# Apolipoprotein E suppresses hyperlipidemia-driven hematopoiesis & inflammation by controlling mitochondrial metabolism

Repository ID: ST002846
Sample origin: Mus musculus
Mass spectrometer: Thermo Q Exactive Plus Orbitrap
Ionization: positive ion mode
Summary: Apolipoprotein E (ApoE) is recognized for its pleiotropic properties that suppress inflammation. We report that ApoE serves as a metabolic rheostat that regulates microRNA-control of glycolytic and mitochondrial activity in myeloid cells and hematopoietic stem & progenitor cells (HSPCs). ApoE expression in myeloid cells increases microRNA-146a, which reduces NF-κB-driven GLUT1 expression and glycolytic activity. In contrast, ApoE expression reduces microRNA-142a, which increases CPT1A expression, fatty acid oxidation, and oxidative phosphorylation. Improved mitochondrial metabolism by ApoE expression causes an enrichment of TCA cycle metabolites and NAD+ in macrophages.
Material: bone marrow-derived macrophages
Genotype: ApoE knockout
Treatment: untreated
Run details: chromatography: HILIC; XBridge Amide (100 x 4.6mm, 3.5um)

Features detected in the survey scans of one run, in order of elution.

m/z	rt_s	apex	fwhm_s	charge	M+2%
271.096	472	2.2e5	10	-	-
132.157	472	2.2e5	17	-	-
278.105	472	2.2e5	17	-	-
364.141	472	2.1e5	10	-	-
185.021	472	2.1e5	24	-	-
266.105	472	2.0e5	17	-	-
495.236	472	2.0e5	8	-	-
196.118	472	1.9e5	8	-	-
424.199	472	1.9e5	8	-	-
132.115	472	1.6e5	10	-	-
147.168	472	1.4e5	20	-	-
381.167	472	1.3e5	12	-	-
69.070	472	1.3e5	13	-	-
211.273	472	1.3e5	20	-	-
468.236	472	1.3e5	8	-	-
132.069	472	1.2e5	10	-	-
413.054	472	1.1e5	8	-	-
215.983	472	1.1e5	22	-	-
386.123	472	1.1e5	17	-	-
229.154	472	1.1e5	13	-	-
138.055	472	9.9e4	39	-	-
293.078	472	9.9e4	12	-	-
408.179	472	9.5e4	37	-	-
166.951	472	9.4e4	12	-	-
240.120	472	7.7e4	10	-	-
190.143	472	7.6e4	34	-	-
322.131	472	7.5e4	10	-	-
280.121	472	7.4e4	7	-	-
208.162	472	5.8e4	29	-	-
216.981	472	5.7e4	10	-	-
201.073	474	4.3e5	10	-	-
217.047	474	1.7e5	7	-	-
142.086	474	1.3e5	20	-	-
197.960	474	1.2e5	22	-	-
186.087	474	1.1e5	7	-	-
127.086	474	8.8e4	77	-	-
193.118	474	8.2e4	18	-	-
230.916	474	6.8e4	15	-	-
84.044	474	6.5e4	71	-	-
100.076	476	1.9e5	39	-	-
121.974	476	1.7e5	47	-	-
126.055	476	1.4e5	61	-	-
208.075	476	1.3e5	25	-	-
198.052	476	1.1e5	15	-	-
124.024	476	1.1e5	27	-	-
208.013	476	9.9e4	10	-	-
211.012	476	8.6e4	20	-	-
137.948	476	8.0e4	42	-	-
305.044	476	6.7e4	12	-	-
172.133	476	6.0e4	44	-	-
112.062	476	5.6e4	10	-	-
254.961	476	5.5e4	15	-	-
283.115	476	5.1e4	18	-	-
96.922	477	1.1e6	42	-	-
206.077	477	9.7e5	25	-	-
225.072	477	6.1e5	24	1	-
106.086	477	4.8e5	20	-	-
80.948	477	4.3e5	51	-	-
192.039	477	3.8e5	13	-	-
199.999	477	3.6e5	27	-	-
166.051	477	3.4e5	29	-	-
98.919	477	3.3e5	37	-	-
184.045	477	3.1e5	24	-	-
176.066	477	3.1e5	13	-	-
331.060	477	2.3e5	18	-	-
224.094	477	2.2e5	20	-	-
402.097	477	2.0e5	19	-	-
304.061	477	1.9e5	17	-	-
238.987	477	1.4e5	22	-	-
213.934	477	1.4e5	20	-	-
242.052	477	1.3e5	25	-	-
295.131	477	1.1e5	22	-	-
315.086	477	1.1e5	22	-	-
134.081	477	9.9e4	29	-	-
189.123	477	9.4e4	25	-	-
172.851	477	8.0e4	37	-	-
274.164	477	7.8e4	15	-	-
202.994	477	7.6e4	20	-	-
318.077	477	7.6e4	15	-	-
80.049	477	6.8e4	30	-	-
116.891	477	6.7e4	12	-	-
244.079	477	6.5e4	9	-	-
200.074	477	5.6e4	15	-	-
111.055	477	4.8e4	15	-	-
183.061	479	5.8e5	27	1	-
281.089	479	4.2e5	17	1	-
113.107	479	1.9e5	39	-	-
265.116	479	1.6e5	20	-	-
288.087	479	1.5e5	18	-	-
129.138	479	1.2e5	20	-	-
221.092	479	1.2e5	15	-	-
261.144	479	1.2e5	9	-	-
323.040	479	1.1e5	14	-	-
258.108	479	9.5e4	12	-	-
127.050	479	6.6e4	7	-	-
186.058	481	1.2e6	22	1	-
112.896	481	1.1e6	42	-	-
114.066	481	1.0e6	101	1	-
203.031	481	7.7e5	9	-	-
184.037	481	1.7e5	10	-	-
182.102	481	1.5e5	10	-	-
82.945	481	1.3e5	29	-	-
146.117	481	1.3e5	18	-	-
69.045	481	1.2e5	72	-	-
239.069	481	9.0e4	7	-	-
339.017	481	8.7e4	19	-	-
82.026	481	6.3e4	49	-	-
136.097	481	5.6e4	7	-	-
247.166	482	8.1e5	54	-	-
168.063	482	4.5e5	9	-	-
210.052	482	1.7e5	19	-	-
61.029	482	1.4e5	104	-	-
260.044	482	1.3e5	22	-	-
150.064	482	1.3e5	14	-	-
194.102	482	1.2e5	14	-	-
239.977	482	1.1e5	49	-	-
139.018	482	1.0e5	24	-	-
240.027	482	9.5e4	57	-	-
170.854	482	9.1e4	37	-	-
168.123	482	7.3e4	101	-	-
304.007	482	7.0e4	20	-	-
176.996	482	5.2e4	10	-	-
183.024	482	5.0e4	8	-	-
170.117	482	4.8e4	17	-	-
282.026	482	4.5e4	12	-	-
146.019	484	6.9e5	47	-	-
164.128	484	5.1e5	15	-	-
200.996	484	4.9e5	27	-	-
206.027	484	3.0e5	15	-	-
104.053	484	2.9e5	15	-	-
224.088	484	2.3e5	25	-	-
247.004	484	2.1e5	12	-	-
196.952	484	2.0e5	19	-	-
158.165	484	1.6e5	29	-	-
240.065	484	1.6e5	27	-	-
165.013	484	1.6e5	12	-	-
129.102	484	1.5e5	71	-	-
294.929	484	1.3e5	12	-	-
175.001	484	1.3e5	19	-	-
194.078	484	1.1e5	15	-	-
232.049	484	1.1e5	9	-	-
207.078	484	9.2e4	25	-	-
153.063	484	9.1e4	20	-	-
297.991	484	8.8e4	10	-	-
201.026	484	8.8e4	22	-	-
176.091	484	8.4e4	37	-	-
360.957	484	8.1e4	10	-	-
218.033	484	8.0e4	27	-	-
300.946	484	6.5e4	10	-	-
263.031	484	6.3e4	24	-	-
280.954	484	5.8e4	10	-	-
254.030	484	5.8e4	7	-	-
323.002	484	5.7e4	7	-	-
276.180	484	5.2e4	14	-	-
328.138	486	6.2e5	20	1	-
202.969	486	6.0e5	46	-	-
237.979	486	5.9e5	19	-	-
186.995	486	5.4e5	42	-	-
402.211	486	4.3e5	15	1	-
194.022	486	3.3e5	12	-	-
278.955	486	3.2e5	15	-	-
209.996	486	2.5e5	14	-	-
262.981	486	2.0e5	20	-	-
180.978	486	1.9e5	20	-	-
180.987	486	1.9e5	10	-	-
151.058	486	1.2e5	14	-	-
284.972	486	1.0e5	36	-	-
344.983	486	9.6e4	24	-	-
151.056	486	9.0e4	14	-	-
225.970	486	8.9e4	10	-	-
268.998	486	8.2e4	8	-	-
228.813	486	6.2e4	26	-	-
244.787	486	5.5e4	20	-	-
296.927	486	5.4e4	10	-	-
186.043	486	4.9e4	8	-	-
123.091	486	4.2e4	19	-	-
105.039	486	3.8e4	12	-	-
177.135	487	2.5e5	20	-	-
150.052	487	1.7e5	15	-	-
118.100	487	1.3e5	5	-	-
440.148	487	7.2e4	10	-	-
350.120	487	6.1e4	10	-	-
118.082	489	5.0e5	10	-	-
84.081	489	9.5e4	93	-	-
73.076	489	6.7e4	20	-	-
165.113	489	6.3e4	30	-	-
186.828	489	5.2e4	22	-	-
98.071	489	5.2e4	31	-	-
405.209	489	4.9e4	32	-	-
118.082	491	8.8e5	10	-	-
118.092	491	4.1e5	15	-	-
118.079	491	1.6e5	15	-	-
125.071	491	1.4e5	59	-	-
118.095	491	1.3e5	22	-	-
141.066	491	9.1e4	46	-	-
245.115	491	6.6e4	34	-	-
134.071	491	6.2e4	24	-	-
300.201	491	6.1e4	17	-	-
118.090	493	8.9e5	17	-	-
257.147	493	8.4e5	10	1	-
118.090	493	7.6e5	15	-	-
124.087	493	3.6e5	56	-	-
118.080	493	2.9e5	17	-	-
118.039	493	2.1e5	14	-	-
181.094	493	1.6e5	9	-	-
118.077	493	1.3e5	19	-	-
217.104	493	9.0e4	47	-	-
261.131	493	9.0e4	32	-	-
156.048	493	7.2e4	9	-	-
117.074	493	5.9e4	19	-	-
142.086	493	5.2e4	10	-	-
303.137	493	4.7e4	10	-	-
173.078	493	4.3e4	15	-	-
194.117	494	1.1e6	34	1	-
101.071	494	8.5e5	42	-	-
178.086	494	5.9e5	12	1	-
170.129	494	4.3e5	37	-	-
202.180	494	4.0e5	71	1	-
246.206	494	2.0e5	39	-	-
273.121	494	1.9e5	9	-	-
130.097	494	1.4e5	9	-	-
162.076	494	1.2e5	20	-	-
231.145	494	1.1e5	9	-	-
116.107	494	1.0e5	39	-	-
166.107	494	8.6e4	9	-	-
454.221	494	8.2e4	9	-	-
130.159	494	6.4e4	27	-	-
156.037	494	5.5e4	9	-	-
174.149	494	5.1e4	26	-	-
305.156	494	4.8e4	25	-	-
118.083	496	6.9e5	7	-	-
130.086	496	4.4e5	17	-	-
118.071	496	2.0e5	17	-	-
158.154	496	1.6e5	41	-	-
118.133	496	1.6e5	22	-	-
162.112	496	1.3e5	29	-	-
346.331	496	1.2e5	34	-	-
187.126	496	1.1e5	106	-	-
375.248	496	1.0e5	12	-	-
111.092	496	8.8e4	71	-	-
230.186	496	8.7e4	12	-	-
230.810	496	6.2e4	26	-	-
310.167	496	5.7e4	22	-	-
132.077	496	5.6e4	9	-	-
246.784	496	5.3e4	27	-	-
324.183	496	4.8e4	9	-	-
111.066	496	4.4e4	14	-	-
312.155	496	4.3e4	9	-	-
258.170	498	4.8e5	20	1	-
102.055	498	3.0e5	81	-	-
222.149	498	2.1e5	14	-	-
251.196	498	1.4e5	9	-	-
245.124	498	1.2e5	9	-	-
294.172	498	1.0e5	54	-	-
193.118	498	9.9e4	9	-	-
229.141	498	7.0e4	41	-	-
200.092	498	6.2e4	14	-	-
392.245	498	5.1e4	34	-	-
203.052	498	4.7e4	7	-	-
260.160	498	4.5e4	12	-	-
219.026	499	7.3e4	13	-	-
104.103	501	2.6e5	7	-	-
104.110	501	2.3e5	7	-	-
148.114	501	1.8e5	7	-	-
268.998	501	5.7e4	12	-	-
153.090	503	5.6e5	8	-	-
117.113	503	4.1e5	8	-	-
155.087	503	2.1e5	7	-	-
60.064	503	8.3e4	7	-	-
324.158	504	1.2e5	15	-	-
279.038	504	1.2e5	13	-	-
236.164	504	9.6e4	18	-	-
228.232	504	6.1e4	34	-	-
138.055	506	7.1e5	15	-	-
182.089	506	2.3e5	17	-	-
182.074	506	2.1e5	15	-	-
204.141	506	1.7e5	10	-	-
301.186	506	1.6e5	15	-	-
422.194	506	1.3e5	17	-	-
196.108	506	1.3e5	13	-	-
182.092	506	9.7e4	18	-	-
263.061	506	9.6e4	18	-	-
320.065	506	8.8e4	17	-	-
158.012	506	6.7e4	22	-	-
60.045	508	7.8e5	111	-	-
85.028	508	1.8e5	12	-	-
351.157	508	1.5e5	20	-	-
163.053	508	8.1e4	12	-	-
204.147	508	8.1e4	8	-	-
83.063	508	7.6e4	17	-	-
208.162	508	6.3e4	24	-	-
157.097	508	5.2e4	10	-	-
204.131	509	1.2e6	12	1	93
60.056	509	5.0e5	10	-	-
223.107	509	2.9e5	15	-	-
119.049	509	1.7e5	15	-	-
183.078	509	1.2e5	17	-	-
352.123	509	1.2e5	13	-	-
687.212	509	1.1e5	10	-	-
295.036	509	9.8e4	13	-	-
299.977	509	9.6e4	10	-	-
305.098	509	8.6e4	8	-	-
251.185	509	6.6e4	76	-	-
174.112	509	4.7e4	18	-	-
242.079	511	1.0e6	13	1	9
123.044	511	6.1e5	15	-	-
242.018	511	3.9e5	15	-	-
148.097	511	3.6e5	17	-	-
210.043	511	3.5e5	15	-	-
76.076	511	3.5e5	17	-	-
226.044	511	3.2e5	13	-	-
147.044	511	2.8e5	15	-	-
184.045	511	2.5e5	34	-	-
279.063	511	2.4e5	13	-	-
257.992	511	1.3e5	13	-	-
262.977	511	1.2e5	25	-	-
203.076	511	1.2e5	12	-	-
234.027	511	1.1e5	10	-	-
260.027	511	1.1e5	13	-	-
129.138	511	1.1e5	27	-	-
145.108	511	1.0e5	20	-	-
280.049	511	9.9e4	12	-	-
244.053	511	9.1e4	13	-	-
260.044	511	9.0e4	20	-	-
481.210	511	8.9e4	8	-	-
182.070	511	8.4e4	13	-	-
118.065	511	8.2e4	12	-	-
218.033	511	7.9e4	25	-	-
195.996	511	7.5e4	10	-	-
184.062	511	7.3e4	18	-	-
298.057	511	6.7e4	12	-	-
112.062	511	6.1e4	20	-	-
166.950	511	5.7e4	12	-	-
183.024	511	5.5e4	22	-	-
241.025	511	5.2e4	7	-	-
61.040	511	5.2e4	32	-	-
159.113	513	1.2e6	17	1	-
144.982	513	1.1e6	54	-	-
204.115	513	9.6e5	13	-	-
224.185	513	5.0e5	115	1	-
205.121	513	4.7e5	13	-	-
193.998	513	4.1e5	15	-	-
85.028	513	2.4e5	5	-	-
204.107	513	2.3e5	13	-	-
241.103	513	2.2e5	13	-	-
120.102	513	1.9e5	8	-	-
263.085	513	1.8e5	12	-	-
335.106	513	1.6e5	10	-	-
204.229	513	1.4e5	15	-	-
257.081	513	1.3e5	12	-	-
150.977	513	1.3e5	13	-	-
395.195	513	1.1e5	17	-	-
320.038	513	9.5e4	12	-	-
201.026	513	8.6e4	30	-	-
336.012	513	7.1e4	12	-	-
155.070	513	5.5e4	15	-	-
134.071	513	5.4e4	13	-	-
111.067	513	5.0e4	10	-	-
131.118	514	3.5e5	30	-	-
168.044	514	2.5e5	17	-	-
245.149	514	1.2e5	22	-	-
259.892	514	9.3e4	8	-	-
132.088	516	2.3e5	8	-	-
261.048	516	1.3e5	15	-	-
96.064	516	6.0e4	49	-	-
146.165	518	1.2e6	30	-	-
169.986	518	9.6e5	18	-	-
307.095	518	2.7e5	8	-	-
211.012	518	2.1e5	20	-	-
316.136	518	1.4e5	15	-	-
136.097	518	1.0e5	15	-	-
348.930	518	1.0e5	8	-	-
245.074	518	1.0e5	7	-	-
223.092	518	9.4e4	13	-	-
457.970	518	6.8e4	7	-	-
116.107	518	5.7e4	17	-	-
295.000	520	1.8e5	17	-	-
493.129	520	1.6e5	7	-	-
420.014	520	1.5e5	13	-	-
186.160	520	1.4e5	7	-	-
164.128	520	1.2e5	8	-	-
286.998	520	1.1e5	12	-	-
268.104	520	1.0e5	108	-	-
211.273	520	1.0e5	28	-	-
266.109	521	3.4e5	10	-	-
204.995	521	1.3e5	13	-	-
137.071	521	1.3e5	13	-	-
66.277	521	7.9e4	7	-	-
545.029	521	6.5e4	10	-	-
246.022	523	6.5e5	20	1	-
230.044	523	3.1e5	17	-	-
126.073	523	2.6e5	8	-	-
265.123	523	1.9e5	8	-	-
163.098	523	1.5e5	10	-	-
140.082	523	1.2e5	10	-	-
267.127	523	1.1e5	8	-	-
155.118	523	9.8e4	37	-	-
126.683	523	7.6e4	13	-	-
295.132	523	6.0e4	10	-	-
80.049	523	5.5e4	45	-	-
